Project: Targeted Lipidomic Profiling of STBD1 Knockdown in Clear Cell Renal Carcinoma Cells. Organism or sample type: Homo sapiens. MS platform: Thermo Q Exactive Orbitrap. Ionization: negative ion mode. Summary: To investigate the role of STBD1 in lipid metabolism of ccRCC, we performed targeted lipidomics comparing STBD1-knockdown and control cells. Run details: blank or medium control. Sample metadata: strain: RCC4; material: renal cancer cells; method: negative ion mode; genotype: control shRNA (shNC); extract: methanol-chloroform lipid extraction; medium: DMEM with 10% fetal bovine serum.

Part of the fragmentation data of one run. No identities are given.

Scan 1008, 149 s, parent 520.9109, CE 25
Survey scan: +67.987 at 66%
mz	112.984	248.961	300.312	325.046	366.248	159.952	116.032	142.045	87.944	78.981
Relative	1000	515	329	287	262	246	244	243	239	220

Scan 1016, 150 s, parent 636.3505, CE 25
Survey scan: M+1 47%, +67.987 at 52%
mz	112.984	97.478	216.031	138.340	96.603	152.342	328.262
Relative	1000	306	204	199	194	184	178

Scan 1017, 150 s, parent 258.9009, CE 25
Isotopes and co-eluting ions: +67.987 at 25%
mz	200.858	99.924	111.117	215.818	136.029	102.848
Relative	1000	150	58	53	48	43

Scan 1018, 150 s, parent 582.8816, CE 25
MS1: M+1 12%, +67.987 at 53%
mz	242.943	174.956	425.376	374.996	363.380	226.897	432.311	92.029	134.874
Relative	1000	883	565	523	485	469	452	451	450

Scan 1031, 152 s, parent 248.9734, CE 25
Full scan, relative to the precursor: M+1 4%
mz	248.973	112.984
Relative	1000	7

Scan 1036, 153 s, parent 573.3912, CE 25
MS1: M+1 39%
mz	513.369	288.291	469.879	285.293	101.036
Relative	1000	891	375	345	318

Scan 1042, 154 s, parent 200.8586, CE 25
mz	200.859	99.924	139.112	183.103	75.007	97.028	157.086	115.919	82.083	125.936
Relative	1000	169	115	58	41	33	28	27	21	19

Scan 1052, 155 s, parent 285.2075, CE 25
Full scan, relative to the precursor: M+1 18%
mz	285.207	194.874	206.883
Relative	1000	336	327

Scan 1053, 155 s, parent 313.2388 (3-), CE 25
mz	313.238	75.007	97.479	244.897	599.113	131.374	75.010	522.031	146.852	78.579
Relative	1000	864	362	295	251	244	233	231	218	195

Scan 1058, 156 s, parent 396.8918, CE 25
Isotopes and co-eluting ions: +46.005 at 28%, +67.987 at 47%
mz	192.928	146.922	90.931	323.897	131.149	308.778	84.011
Relative	1000	556	277	226	221	214	187

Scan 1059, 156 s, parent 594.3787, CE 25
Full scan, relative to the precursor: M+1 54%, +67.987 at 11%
mz	284.000	447.527	500.820	145.045	441.009
Relative	1000	900	817	750	723

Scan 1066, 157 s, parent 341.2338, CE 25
mz	222.840	115.919	297.243	158.975	100.932	75.007	80.970	259.238	77.011
Relative	1000	845	771	748	340	280	210	209	167

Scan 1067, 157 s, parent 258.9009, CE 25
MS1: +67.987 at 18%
mz	200.858	99.924	149.811	160.801
Relative	1000	146	63	60

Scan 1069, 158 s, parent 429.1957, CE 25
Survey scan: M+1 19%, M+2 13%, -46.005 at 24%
mz	115.919	172.954	99.924	396.245	232.040	172.186	168.019
Relative	1000	951	589	574	513	503	491

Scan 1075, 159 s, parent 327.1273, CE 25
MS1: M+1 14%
mz	327.127	116.927	115.919	99.924	315.130	146.938	100.931	148.016	178.066	230.028
Relative	1000	366	118	78	68	57	45	39	38	38

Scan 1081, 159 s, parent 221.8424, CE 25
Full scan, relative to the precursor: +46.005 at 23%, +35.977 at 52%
mz	221.842	154.061	189.888	161.893	113.078	190.188	162.839
Relative	1000	148	112	97	94	91	85

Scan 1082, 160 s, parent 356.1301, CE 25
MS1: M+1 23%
mz	330.151	115.919	99.924	269.880	116.927	108.100
Relative	1000	556	428	269	253	233

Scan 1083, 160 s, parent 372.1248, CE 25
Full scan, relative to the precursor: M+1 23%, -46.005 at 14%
mz	97.479	200.044	147.330	165.236
Relative	1000	887	783	757

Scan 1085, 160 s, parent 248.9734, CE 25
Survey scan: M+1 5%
mz	248.973	112.984
Relative	1000	7

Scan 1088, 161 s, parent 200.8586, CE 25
mz	200.859	99.925	139.112	183.102	139.075	97.028	75.007	157.124	136.985	151.852
Relative	1000	199	78	55	38	31	31	30	27	26

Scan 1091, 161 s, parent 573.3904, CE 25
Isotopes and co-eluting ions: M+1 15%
mz	288.293	449.692	106.938	493.922	154.035	255.034
Relative	1000	694	678	660	632	626

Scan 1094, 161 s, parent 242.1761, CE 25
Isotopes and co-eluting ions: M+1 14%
mz	242.176	174.955	225.150	86.871
Relative	1000	709	165	136

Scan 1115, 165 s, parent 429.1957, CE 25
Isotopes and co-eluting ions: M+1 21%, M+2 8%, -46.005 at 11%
mz	115.919	100.932	429.196	172.954	365.036	116.927	384.749	274.142	252.808
Relative	1000	273	189	133	92	86	85	79	76

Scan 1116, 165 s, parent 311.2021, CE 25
mz	174.955	149.096	282.884	168.214
Relative	1000	112	98	78

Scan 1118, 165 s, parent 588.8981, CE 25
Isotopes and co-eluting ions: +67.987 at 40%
mz	112.984	345.417	496.207	227.800
Relative	1000	538	533	474

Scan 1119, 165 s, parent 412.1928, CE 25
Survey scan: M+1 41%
mz	412.191	155.951	99.924	97.481	97.475	234.615
Relative	1000	406	273	244	164	139

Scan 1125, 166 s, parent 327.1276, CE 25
mz	97.478	327.126	132.523	94.588	125.386	142.657	140.478	85.831	116.927
Relative	1000	909	424	403	378	370	344	330	302

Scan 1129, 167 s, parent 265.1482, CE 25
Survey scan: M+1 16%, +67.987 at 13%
mz	265.148	97.476	202.278	207.854	97.481	109.324	193.180	97.692
Relative	1000	156	132	111	101	93	92	88

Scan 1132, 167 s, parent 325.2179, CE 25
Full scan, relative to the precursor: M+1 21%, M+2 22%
mz	325.217	97.479	89.896	174.956	132.675
Relative	1000	210	156	152	143

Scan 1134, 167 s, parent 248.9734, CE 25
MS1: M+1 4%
mz	248.973	112.984
Relative	1000	8

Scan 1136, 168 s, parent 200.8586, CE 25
mz	200.859	99.924	139.111	157.086	183.102	97.028	75.007	86.099	134.128
Relative	1000	155	146	59	47	44	40	34	34

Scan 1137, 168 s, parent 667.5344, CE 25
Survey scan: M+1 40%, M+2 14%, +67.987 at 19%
mz	255.233	667.537	255.207	294.684	373.744	327.834	603.559	531.964	83.870
Relative	1000	210	65	34	34	33	29	27	26

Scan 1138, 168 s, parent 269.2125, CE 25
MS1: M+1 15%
mz	269.212	130.914
Relative	1000	83

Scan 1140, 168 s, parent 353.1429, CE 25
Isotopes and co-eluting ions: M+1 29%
mz	353.144	116.927	99.924	121.852
Relative	1000	390	128	90

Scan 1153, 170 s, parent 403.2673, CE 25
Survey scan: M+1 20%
mz	99.924	112.984	225.795	215.903	375.445
Relative	1000	904	857	842	757

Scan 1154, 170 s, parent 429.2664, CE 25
mz	115.919	100.932	172.954	255.232	116.926	99.924	137.068
Relative	1000	255	129	77	65	63	47

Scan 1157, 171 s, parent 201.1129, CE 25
mz	201.113	99.925	139.112	183.102	75.007	97.027
Relative	1000	435	244	193	75	67

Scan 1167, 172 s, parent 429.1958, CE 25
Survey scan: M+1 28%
mz	115.920	100.932	172.954	429.194	142.856	265.013	255.234	116.854	180.042
Relative	1000	278	161	133	91	75	72	70	68

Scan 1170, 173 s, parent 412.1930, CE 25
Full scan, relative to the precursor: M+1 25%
mz	412.194	155.951	99.924	271.029	115.882	260.197
Relative	1000	295	199	152	149	146

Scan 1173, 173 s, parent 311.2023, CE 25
mz	174.955	149.096	277.869	236.933	288.143	215.842	90.937
Relative	1000	122	81	76	70	70	67

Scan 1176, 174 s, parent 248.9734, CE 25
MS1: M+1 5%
mz	248.973	112.984
Relative	1000	8

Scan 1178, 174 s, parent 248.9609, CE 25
mz	112.984
Relative	1000

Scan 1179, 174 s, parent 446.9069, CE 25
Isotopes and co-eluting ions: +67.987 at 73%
mz	174.955	242.944	97.480	118.390	351.562	181.207	81.746	112.612	112.433	193.478
Relative	1000	445	293	172	171	155	154	144	139	134

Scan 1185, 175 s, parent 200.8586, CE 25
mz	200.859	99.925	139.112	183.103	97.028	157.086	88.952
Relative	1000	200	126	79	55	47	33

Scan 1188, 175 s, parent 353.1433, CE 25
mz	353.142	116.927	332.218	139.078
Relative	1000	300	268	231

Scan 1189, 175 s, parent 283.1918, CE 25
mz	283.192	267.737	118.045	144.997
Relative	1000	246	246	242

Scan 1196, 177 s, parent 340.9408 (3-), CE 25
mz	222.840	297.244	158.975	115.919	97.479	778.403	304.735	99.592	194.180	154.858
Relative	1000	531	486	249	170	159	157	154	144	135

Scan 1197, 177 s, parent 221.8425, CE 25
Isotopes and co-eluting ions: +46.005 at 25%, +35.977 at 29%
mz	221.842	97.476	217.031	103.918	194.514	89.389	83.279	93.689	105.521
Relative	1000	116	95	94	80	76	74	73	71

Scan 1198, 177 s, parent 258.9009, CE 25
mz	200.858	99.924	146.937	111.852	163.803
Relative	1000	246	201	99	98

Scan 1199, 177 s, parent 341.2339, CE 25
mz	297.243	222.841	158.974	115.919	341.234	100.932	164.870
Relative	1000	945	736	501	346	270	242

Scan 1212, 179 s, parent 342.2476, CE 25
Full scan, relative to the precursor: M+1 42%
mz	97.477	115.919	77.824
Relative	1000	374	296

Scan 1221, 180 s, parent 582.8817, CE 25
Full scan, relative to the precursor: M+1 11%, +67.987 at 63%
mz	174.955	97.478	242.943	160.868	125.514	100.488
Relative	1000	783	757	645	539	509

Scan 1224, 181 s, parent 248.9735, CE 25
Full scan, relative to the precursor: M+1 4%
mz	248.973	112.984
Relative	1000	8

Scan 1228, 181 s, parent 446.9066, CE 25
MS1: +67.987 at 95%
mz	174.955	242.943	115.455	338.579	438.854
Relative	1000	281	135	120	107

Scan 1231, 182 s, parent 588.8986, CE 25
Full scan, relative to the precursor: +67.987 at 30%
mz	251.263	112.984	498.805	350.259	425.037
Relative	1000	911	778	751	733

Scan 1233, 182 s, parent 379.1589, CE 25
mz	379.159	174.955	116.927	99.924	242.944	115.919	91.877	95.103	110.957	166.995
Relative	1000	988	378	221	135	108	75	67	66	64

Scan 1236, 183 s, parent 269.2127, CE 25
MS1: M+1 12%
mz	269.213	125.118
Relative	1000	64

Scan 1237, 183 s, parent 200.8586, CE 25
mz	200.859	99.924	139.112	183.103	115.919	97.028	157.123
Relative	1000	189	151	59	46	41	38

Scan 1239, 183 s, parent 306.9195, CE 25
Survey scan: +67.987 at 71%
mz	102.956	179.825	137.023
Relative	1000	165	154

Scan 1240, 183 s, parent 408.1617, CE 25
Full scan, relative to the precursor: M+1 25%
mz	188.989	75.023	277.885	196.865
Relative	1000	940	876	845

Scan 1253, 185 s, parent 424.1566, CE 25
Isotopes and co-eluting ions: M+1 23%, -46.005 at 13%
mz	226.106	353.691	85.055	199.801
Relative	1000	878	874	792

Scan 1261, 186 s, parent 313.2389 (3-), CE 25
mz	313.238	75.007	244.897	97.476	97.481	176.910	248.973	524.398	157.465	472.702
Relative	1000	934	590	338	329	254	248	239	237	234

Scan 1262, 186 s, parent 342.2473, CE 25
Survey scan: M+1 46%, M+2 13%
mz	298.250	223.840	241.925	239.215
Relative	1000	930	755	738

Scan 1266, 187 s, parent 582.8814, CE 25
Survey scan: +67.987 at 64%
mz	174.955	242.944	103.617	499.358	99.693	104.541
Relative	1000	804	304	299	295	266

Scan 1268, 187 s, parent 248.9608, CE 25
mz	112.984
Relative	1000

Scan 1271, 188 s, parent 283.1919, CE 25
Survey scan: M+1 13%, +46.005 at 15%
mz	283.191	76.976
Relative	1000	310

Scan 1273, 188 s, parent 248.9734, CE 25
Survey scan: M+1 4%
mz	248.973	112.984
Relative	1000	9

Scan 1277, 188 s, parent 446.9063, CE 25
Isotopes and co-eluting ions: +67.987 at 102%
mz	174.956	242.944	346.217	117.583	238.304
Relative	1000	500	206	162	160

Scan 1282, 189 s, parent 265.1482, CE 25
mz	265.148	219.845	96.958	140.972
Relative	1000	120	113	95

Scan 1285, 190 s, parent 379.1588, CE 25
mz	174.955	379.158	242.943	116.927	271.183	93.935	290.707	252.831
Relative	1000	308	185	118	78	75	75	73

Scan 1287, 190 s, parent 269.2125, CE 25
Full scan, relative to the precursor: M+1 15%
mz	269.212	225.221	220.225	229.277	201.140	119.077
Relative	1000	107	100	98	89	76

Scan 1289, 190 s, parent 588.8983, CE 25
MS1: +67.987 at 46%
mz	112.984	577.346	468.069	200.166	262.167	279.296
Relative	1000	616	588	549	543	541

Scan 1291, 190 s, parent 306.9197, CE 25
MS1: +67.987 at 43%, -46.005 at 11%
mz	102.956	238.878	260.930	112.985	250.175	251.293
Relative	1000	280	263	231	215	212

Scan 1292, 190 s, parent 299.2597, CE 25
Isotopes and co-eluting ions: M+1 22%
mz	299.257	105.877	225.991	186.805
Relative	1000	196	173	165

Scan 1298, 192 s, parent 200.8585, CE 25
mz	200.859	139.112	99.924	183.102	75.007	97.028	139.076	83.035	101.926
Relative	1000	249	224	138	92	70	62	55	46

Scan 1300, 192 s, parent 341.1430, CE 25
mz	341.142	297.243	116.927	222.841	115.919	99.924	158.975	75.006	100.932	117.008
Relative	1000	522	379	340	228	186	173	135	123	112

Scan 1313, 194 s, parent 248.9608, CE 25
mz	112.984
Relative	1000

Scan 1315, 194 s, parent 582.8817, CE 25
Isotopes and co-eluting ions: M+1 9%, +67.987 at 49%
mz	174.956	242.944	465.011	219.002
Relative	1000	849	687	612

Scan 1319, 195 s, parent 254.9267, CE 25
mz	186.940	112.984	128.155	78.957
Relative	1000	162	146	124

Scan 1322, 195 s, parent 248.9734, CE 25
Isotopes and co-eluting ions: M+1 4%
mz	248.973	112.984
Relative	1000	7

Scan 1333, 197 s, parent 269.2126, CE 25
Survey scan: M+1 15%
mz	269.212	97.479	76.200	207.580	239.026	96.816	103.209	117.254
Relative	1000	118	85	80	78	77	75	75

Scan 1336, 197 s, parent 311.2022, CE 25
mz	174.955	149.095
Relative	1000	65

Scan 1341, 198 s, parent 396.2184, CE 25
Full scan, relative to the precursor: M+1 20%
mz	396.217	146.922	341.069	283.732	110.891
Relative	1000	77	61	58	54

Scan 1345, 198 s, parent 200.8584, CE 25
mz	200.859	139.112	99.924	183.102	75.007	183.063	157.086	115.920	155.144	107.077
Relative	1000	269	226	186	115	86	75	75	69	56

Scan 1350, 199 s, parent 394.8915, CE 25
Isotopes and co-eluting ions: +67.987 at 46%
mz	190.928	146.937	97.477	120.648	203.509	77.254	85.104	128.594
Relative	1000	760	503	383	342	327	327	315

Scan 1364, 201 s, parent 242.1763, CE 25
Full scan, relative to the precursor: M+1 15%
mz	242.176	174.956	146.960	165.191	92.922
Relative	1000	761	233	122	111

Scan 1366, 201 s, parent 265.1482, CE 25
mz	265.148	219.845	117.933	218.775
Relative	1000	161	129	122

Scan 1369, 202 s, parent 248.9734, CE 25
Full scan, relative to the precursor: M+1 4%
mz	248.973	112.984
Relative	1000	8

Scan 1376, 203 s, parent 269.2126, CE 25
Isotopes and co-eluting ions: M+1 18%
mz	269.212	95.865	257.883	149.096	246.038
Relative	1000	83	77	76	71

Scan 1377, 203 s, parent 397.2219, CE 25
mz	397.221	146.923	192.929	260.892	90.932	256.183
Relative	1000	147	115	73	68	58

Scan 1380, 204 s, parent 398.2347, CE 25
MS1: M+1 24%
mz	398.232	97.477	95.050
Relative	1000	274	112

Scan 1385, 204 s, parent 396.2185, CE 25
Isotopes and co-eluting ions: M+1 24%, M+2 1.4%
mz	396.218	146.922	247.134	389.677
Relative	1000	12	12	10

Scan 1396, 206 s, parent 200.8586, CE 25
mz	200.859	139.112	99.924	183.101	157.086	183.067	97.027	115.919	88.036
Relative	1000	247	177	155	108	69	65	61	46

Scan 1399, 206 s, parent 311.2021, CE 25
mz	174.956	149.096	146.960
Relative	1000	87	75

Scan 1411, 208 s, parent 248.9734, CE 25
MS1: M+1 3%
mz	248.973	112.984
Relative	1000	8

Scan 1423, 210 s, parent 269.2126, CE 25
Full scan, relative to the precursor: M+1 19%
mz	269.212	97.479	162.551	117.568	151.389	75.183	114.230	112.210	118.985
Relative	1000	82	81	68	66	65	65	62	61

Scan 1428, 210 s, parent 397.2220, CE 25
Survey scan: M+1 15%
mz	397.221	192.929	146.922	90.931	202.254
Relative	1000	72	69	36	29

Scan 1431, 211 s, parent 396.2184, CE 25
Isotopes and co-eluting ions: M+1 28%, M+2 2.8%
mz	396.218	146.923	90.932	191.945	247.794
Relative	1000	11	11	10	8

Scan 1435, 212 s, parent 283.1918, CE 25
mz	283.194	100.011	226.849
Relative	1000	428	410

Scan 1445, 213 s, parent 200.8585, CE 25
mz	200.859	139.112	99.924	75.007	183.102	157.086
Relative	1000	228	141	128	96	83

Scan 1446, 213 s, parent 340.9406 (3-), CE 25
mz	222.840	581.110	297.242	158.974	97.480	100.285	120.837	236.841	90.830	746.438
Relative	1000	875	699	618	293	274	251	247	246	244

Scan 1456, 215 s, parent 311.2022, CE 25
mz	174.955	311.201	146.960	97.480	161.377	192.645	230.447	206.655	240.475
Relative	1000	310	82	77	74	74	73	67	66

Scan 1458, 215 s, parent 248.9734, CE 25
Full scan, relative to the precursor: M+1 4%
mz	248.973	112.984
Relative	1000	8

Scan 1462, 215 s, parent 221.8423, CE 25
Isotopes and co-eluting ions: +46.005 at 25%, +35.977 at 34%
mz	221.842	97.476	162.838	116.460	187.446	96.780
Relative	1000	134	127	82	79	75

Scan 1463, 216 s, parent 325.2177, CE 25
mz	325.218	233.353
Relative	1000	171

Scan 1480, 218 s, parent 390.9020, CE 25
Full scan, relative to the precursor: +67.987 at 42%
mz	254.925	174.955	147.499	343.977
Relative	1000	622	393	390

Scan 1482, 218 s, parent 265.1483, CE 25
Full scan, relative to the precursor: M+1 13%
mz	265.148	219.844	97.478	110.394
Relative	1000	319	217	138

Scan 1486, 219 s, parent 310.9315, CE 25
mz	174.955	146.961	251.078	82.104	240.030	114.069
Relative	1000	122	78	57	52	51

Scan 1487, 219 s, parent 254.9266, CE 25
mz	186.940	78.957	132.992
Relative	1000	138	103

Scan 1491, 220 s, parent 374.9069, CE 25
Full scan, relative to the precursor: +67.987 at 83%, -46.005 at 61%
mz	102.955	331.159	97.477	170.942
Relative	1000	310	307	304

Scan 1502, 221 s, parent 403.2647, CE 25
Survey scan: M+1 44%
mz	403.264	77.890	357.269	106.871	85.029	130.955
Relative	1000	237	227	216	210	189

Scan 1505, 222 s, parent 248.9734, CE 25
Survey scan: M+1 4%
mz	248.973	112.984
Relative	1000	9

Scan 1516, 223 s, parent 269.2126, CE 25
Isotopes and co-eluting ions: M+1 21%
mz	269.212	225.222
Relative	1000	104

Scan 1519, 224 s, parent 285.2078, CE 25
mz	285.207	97.479	196.272	212.434	206.236	79.797
Relative	1000	345	272	256	245	232

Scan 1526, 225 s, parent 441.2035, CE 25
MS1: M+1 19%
mz	441.203	304.914	174.955	170.028	132.903
Relative	1000	93	89	56	53

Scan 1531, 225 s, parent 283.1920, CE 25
mz	283.191	221.190
Relative	1000	542

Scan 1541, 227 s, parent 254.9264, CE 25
mz	186.940	78.958	122.050	139.842
Relative	1000	176	106	99

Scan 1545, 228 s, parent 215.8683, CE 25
mz	125.872	157.862	157.851
Relative	1000	317	71
